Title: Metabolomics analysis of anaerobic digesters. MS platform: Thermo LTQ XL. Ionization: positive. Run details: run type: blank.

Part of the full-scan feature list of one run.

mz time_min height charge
82.052 1.36 6.0e3 -
286.122 1.38 1.3e4 -
112.050 1.38 8.6e3 -
397.294 1.41 8.7e3 -
286.129 1.41 5.1e3 -
377.325 1.43 7.2e3 -
59.060 1.46 3.7e5 -
325.072 1.46 1.2e4 -
89.079 1.47 7.8e3 -
80.947 1.47 5.0e3 -
83.060 1.49 3.2e4 -
212.149 1.49 1.8e4 -
288.117 1.49 8.4e3 -
195.122 1.51 1.3e5 1
88.075 1.52 3.7e5 -
60.044 1.52 3.2e5 -
286.129 1.52 5.5e3 -
165.113 1.54 1.1e4 -
269.101 1.54 5.2e3 -
523.302 1.55 5.3e3 -
74.096 1.57 5.6e4 -
124.087 1.57 9.7e3 -
67.029 1.57 5.4e3 -
286.101 1.57 5.1e3 -
88.075 1.58 3.6e5 -
105.042 1.58 1.2e4 -
168.068 1.60 7.6e3 -
113.045 1.60 5.8e3 -
325.072 1.61 1.2e4 -
394.352 1.63 7.7e3 -
59.060 1.65 3.7e5 -
112.050 1.66 7.3e3 -
252.019 1.66 6.7e3 -
540.445 1.66 4.6e3 -
59.060 1.68 3.2e5 -
715.064 1.68 4.9e3 -
104.992 1.69 1.1e4 -
165.113 1.74 9.8e3 -
114.091 1.76 1.5e4 -
118.086 1.76 1.3e4 -
288.117 1.76 8.2e3 -
382.028 1.76 6.3e3 -
289.112 1.76 5.9e3 -
136.061 1.76 5.0e3 -
60.044 1.77 3.5e5 -
89.079 1.77 8.1e3 -
571.218 1.77 5.4e3 -
277.104 1.77 5.1e3 -
590.425 1.79 5.7e3 -
120.966 1.80 6.8e3 -
377.326 1.82 5.7e3 -
459.353 1.84 6.8e3 -
88.075 1.85 3.4e5 -
193.143 1.85 7.9e3 -
227.127 1.85 6.0e3 -
181.028 1.85 5.4e3 -
164.110 1.91 1.8e5 -
79.990 1.93 9.1e3 -
56.049 1.93 4.6e3 -
256.175 1.95 1.1e4 -
95.024 1.96 4.7e3 -
88.075 1.99 3.4e5 -
59.060 1.99 3.4e5 -
67.029 1.99 4.8e3 -
286.107 2.01 1.5e4 -
114.091 2.01 1.4e4 -
288.117 2.01 1.0e4 -
59.060 2.02 3.4e5 -
268.103 2.02 1.3e4 -
268.097 2.02 1.2e4 -
239.106 2.02 5.2e3 -
118.086 2.06 9.6e3 -
364.342 2.06 6.0e3 -
395.356 2.07 4.4e3 -
152.959 2.09 1.2e4 -
98.918 2.09 4.5e3 -
239.148 2.10 1.7e4 -
288.117 2.10 7.0e3 -
88.075 2.12 3.4e5 1
124.086 2.13 1.6e4 -
325.072 2.13 1.2e4 -
286.107 2.15 1.5e4 -
571.219 2.15 5.1e3 -
100.112 2.17 7.1e3 -
354.284 2.17 5.0e3 -
286.122 2.20 9.6e3 -
81.044 2.20 8.4e3 -
95.024 2.20 4.9e3 -
286.120 2.21 1.5e4 -
252.019 2.21 6.6e3 -
166.097 2.21 5.9e3 -
435.250 2.21 5.4e3 -
168.068 2.21 4.8e3 -
96.921 2.24 1.2e4 -
546.398 2.24 1.2e4 -
356.352 2.24 8.8e3 -
164.110 2.26 1.5e5 1
371.298 2.26 1.2e4 -
124.087 2.26 8.3e3 -
289.112 2.26 5.3e3 -
